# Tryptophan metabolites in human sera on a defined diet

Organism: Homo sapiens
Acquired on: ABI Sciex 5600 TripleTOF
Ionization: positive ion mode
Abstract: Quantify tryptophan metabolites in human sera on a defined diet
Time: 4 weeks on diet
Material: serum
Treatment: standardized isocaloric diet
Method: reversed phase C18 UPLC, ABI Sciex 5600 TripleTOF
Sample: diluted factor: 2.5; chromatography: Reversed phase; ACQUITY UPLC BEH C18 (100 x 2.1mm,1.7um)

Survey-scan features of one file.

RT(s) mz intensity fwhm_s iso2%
274 261.160 8.7e1 37 -
274 132.015 6.6e1 74 -
274 176.109 3.6e1 21 -
276 137.109 3.8e2 12 -
276 236.964 3.2e2 46 -
276 126.975 3.0e2 39 -
276 155.121 2.9e2 18 -
276 145.064 2.5e2 14 -
276 109.110 2.0e2 12 -
276 111.089 1.9e2 12 -
276 177.072 1.8e2 12 -
276 199.130 1.8e2 12 -
276 132.974 1.4e2 32 -
276 86.102 1.3e2 16 -
276 141.001 1.3e2 39 -
276 258.912 1.3e2 28 -
276 123.092 1.1e2 14 -
276 202.162 1.1e2 14 -
276 200.092 1.1e2 21 -
276 99.051 1.1e2 21 -
276 93.077 1.1e2 28 -
276 185.135 1.0e2 32 -
276 172.060 1.0e2 32 -
276 135.055 9.8e1 16 -
276 179.127 9.7e1 21 -
276 104.017 9.0e1 39 -
276 101.950 8.9e1 9 -
276 115.949 8.2e1 23 -
276 100.940 8.1e1 23 -
276 97.037 7.9e1 18 -
276 207.194 7.5e1 14 -
276 187.977 5.5e1 18 -
276 91.511 5.4e1 85 -
278 145.943 5.1e2 55 -
278 171.165 2.2e2 14 -
278 125.070 1.8e2 9 -
278 144.115 1.3e2 18 -
278 97.072 9.6e1 14 -
278 202.972 4.9e1 28 -
281 205.108 2.8e2 21 -
281 254.133 2.7e2 14 -
281 193.104 2.3e2 16 -
281 107.094 1.7e2 14 -
281 356.112 1.6e2 21 -
281 224.149 1.4e2 16 -
281 196.933 1.4e2 21 -
281 128.081 1.1e2 16 -
281 118.948 1.0e2 21 -
281 179.091 8.7e1 18 -
281 149.072 8.3e1 14 -
281 99.956 7.5e1 39 -
281 138.992 6.3e1 41 -
281 157.099 6.3e1 14 -
281 170.098 6.1e1 14 -
281 105.963 4.8e1 37 -
283 171.116 3.4e2 30 -
283 120.054 2.6e2 11 -
283 160.111 6.1e1 18 -
283 100.120 5.5e1 21 -
283 82.020 5.1e1 85 -
288 77.044 6.1e2 14 -
288 371.144 2.7e2 28 -
288 214.165 2.1e2 23 -
288 152.084 1.4e2 18 -
288 85.034 1.4e2 18 -
288 371.357 1.2e2 18 -
288 193.140 8.1e1 28 -
288 355.148 7.5e1 14 -
288 384.345 5.3e1 18 -
288 242.281 4.6e1 23 -
290 81.022 4.5e1 32 -
292 245.163 3.9e2 9 -
292 155.086 1.5e2 16 -
292 158.096 9.0e1 18 -
292 173.148 5.2e1 14 -
295 279.126 3.2e2 12 -
295 217.882 1.3e2 14 -
295 184.153 6.1e1 18 -
295 174.131 4.2e1 14 -
295 191.953 4.1e1 30 -
297 91.061 1.9e2 32 -
297 84.050 1.5e2 16 -
297 112.085 7.1e1 44 -
297 185.100 7.0e1 14 -
297 113.043 6.0e1 23 -
299 151.089 4.4e2 14 -
299 123.091 4.0e2 11 -
299 157.981 3.5e2 11 -
299 187.078 3.0e2 16 -
299 341.132 3.0e2 28 -
299 122.106 2.9e2 16 -
299 101.973 2.2e2 11 -
299 239.115 1.8e2 28 -
299 90.954 1.4e2 16 -
299 225.983 1.1e2 7 -
299 151.124 1.1e2 30 -
299 105.079 7.6e1 16 -
299 163.957 7.6e1 12 -
299 155.016 5.6e1 9 -
301 109.073 1.1e2 9 -
301 159.129 4.5e1 48 -
304 183.119 6.4e2 30 -
304 125.107 4.7e2 11 -
304 215.146 4.2e2 25 -
304 234.008 4.0e2 11 -
304 126.970 3.5e2 14 -
304 167.932 2.7e2 11 -
304 156.117 2.6e2 9 -
304 177.073 2.1e2 16 -
304 273.197 1.7e2 16 -
304 373.147 1.0e2 16 -
306 111.053 1.8e2 9 -
308 371.358 7.1e1 12 -
311 167.102 2.4e2 9 -
313 194.095 3.2e2 9 -
313 156.115 1.4e2 11 -
315 300.175 3.2e2 16 -
315 129.064 3.1e2 11 -
315 124.096 3.0e2 23 -
315 225.136 2.6e2 11 -
315 383.339 1.7e2 18 -
315 265.133 1.7e2 18 -
315 165.106 1.7e2 16 -
315 270.308 1.5e2 7 -
315 93.077 1.3e2 9 -
315 111.052 1.2e2 11 -
315 358.244 1.2e2 9 -
315 211.117 1.2e2 21 -
315 267.150 1.2e2 25 -
315 83.054 1.1e2 11 -
315 229.166 1.1e2 16 -
315 226.133 1.1e2 14 -
315 108.089 1.1e2 21 -
315 140.001 1.1e2 14 -
315 160.980 9.0e1 18 -
315 367.342 8.5e1 21 -
315 141.995 8.5e1 14 -
315 133.039 7.7e1 21 -
315 185.099 6.0e1 18 -
315 124.049 5.9e1 16 -
315 118.947 5.8e1 25 -
315 257.275 5.7e1 46 -
315 137.999 5.2e1 34 -
315 130.019 4.1e1 18 -
315 108.053 3.3e1 25 -
318 137.109 2.1e2 11 -
318 180.118 5.7e1 25 -
320 156.980 3.4e2 18 -
320 141.000 1.7e2 18 -
320 135.957 1.5e2 18 -
320 235.195 1.1e2 21 -
320 123.127 6.1e1 30 -
322 107.058 1.0e2 11 -
322 97.961 8.1e1 23 -
322 413.310 7.9e1 28 -
322 135.056 5.8e1 18 -
322 142.101 4.2e1 16 -
322 209.962 4.2e1 32 -
322 81.058 3.3e1 25 -
324 95.093 6.0e2 9 -
324 289.193 5.6e2 7 -
324 283.146 2.8e2 9 -
324 105.078 2.4e2 14 -
324 145.062 2.2e2 18 -
324 267.209 1.6e2 14 -
324 81.075 1.2e2 32 -
324 155.094 1.1e2 48 -
324 115.085 9.3e1 21 -
324 202.127 7.5e1 18 -
324 132.975 6.9e1 18 -
324 215.997 5.9e1 14 -
327 137.075 7.5e1 28 -
327 150.141 5.4e1 34 -
329 220.204 2.1e2 11 -
329 265.132 2.1e2 23 -
329 303.172 2.1e2 12 -
329 239.114 2.1e2 23 -
329 235.118 1.6e2 18 -
329 200.093 1.6e2 14 -
329 279.123 1.5e2 51 -
329 235.194 1.3e2 62 -
329 172.113 1.2e2 11 -
329 369.392 1.2e2 18 -
329 167.087 1.2e2 18 -
329 237.137 1.2e2 9 -
329 104.017 1.1e2 23 -
329 163.088 9.9e1 16 -
329 143.119 8.2e1 28 -
329 131.942 7.9e1 16 -
329 355.109 7.4e1 28 -
329 174.071 6.8e1 16 -
329 115.949 6.5e1 46 -
329 141.079 6.1e1 18 -
329 172.009 5.6e1 32 -
329 114.063 5.5e1 12 -
329 111.973 5.5e1 23 -
329 121.112 4.7e1 21 -
329 129.982 3.9e1 18 -
329 102.062 3.9e1 18 -
334 151.088 4.2e2 11 -
